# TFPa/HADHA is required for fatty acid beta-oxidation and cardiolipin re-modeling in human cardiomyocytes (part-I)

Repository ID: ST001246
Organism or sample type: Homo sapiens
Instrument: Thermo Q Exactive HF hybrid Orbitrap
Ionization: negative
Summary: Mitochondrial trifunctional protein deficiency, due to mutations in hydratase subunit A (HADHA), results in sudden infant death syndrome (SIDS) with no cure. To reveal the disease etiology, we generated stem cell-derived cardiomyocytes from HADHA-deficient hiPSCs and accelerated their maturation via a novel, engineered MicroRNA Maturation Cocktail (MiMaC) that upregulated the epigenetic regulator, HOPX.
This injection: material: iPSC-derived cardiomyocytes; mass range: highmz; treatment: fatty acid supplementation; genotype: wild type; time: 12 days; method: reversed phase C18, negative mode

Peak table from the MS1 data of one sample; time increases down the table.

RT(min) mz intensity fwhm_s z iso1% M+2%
4.88 1593.0988 6.5e4 3 - - -
4.88 1716.1400 3.2e4 2 1 107 -
4.88 1525.1010 2.8e4 3 1 88 -
4.88 1510.0966 2.5e4 2 1 42 50
4.88 1727.1247 1.8e4 1 1 110 -
4.88 1629.0957 1.7e4 1 - - -
4.88 1579.6217 1.6e4 2 2 147 -
4.88 1538.1269 5.6e4 2 1 90 -
4.88 1703.1297 3.8e4 2 - - -
4.88 1920.3866 3.6e4 2 - - -
4.88 1653.1164 3.5e4 2 - - -
4.88 1730.1538 3.4e4 2 1 94 61
4.88 1566.1600 3.2e4 2 - - -
4.88 1490.1237 2.0e4 2 1 95 -
4.88 1209.7849 2.0e4 2 1 60 43
4.89 1671.1412 1.1e5 2 1 105 58
4.89 1618.1011 9.0e4 2 - - -
4.89 1680.1368 8.3e4 2 1 83 46
4.89 1997.4153 7.5e4 2 1 30 -
4.89 1554.0897 6.3e4 3 1 102 -
4.89 1544.0841 5.7e4 2 1 74 -
4.89 1666.1231 5.5e4 2 1 105 -
4.89 1997.9181 4.1e4 2 1 30 -
4.89 1531.0758 2.5e4 3 1 42 -
4.89 1742.1501 1.8e4 1 1 82 53
4.89 1632.1360 1.7e4 2 - - -
4.89 1660.1526 1.1e5 2 1 102 60
4.89 1972.4075 1.1e5 2 1 31 -
4.89 1603.1153 3.3e4 3 1 84 -
4.89 1616.0985 2.7e4 2 1 80 -
4.90 1946.9005 1.2e5 2 1 51 -
4.90 1946.3967 1.1e5 3 1 94 -
4.90 1984.9105 9.9e4 5 1 45 12
4.90 1516.1432 4.5e4 2 1 88 42
4.90 1631.1287 2.7e4 2 - - -
4.90 1663.1665 2.5e4 2 1 34 -
4.90 1502.1189 1.9e4 3 1 47 -
4.90 1908.3916 1.8e4 4 - - -
4.90 1985.4150 7.0e4 2 1 38 -
4.90 1693.1433 4.4e4 3 1 55 -
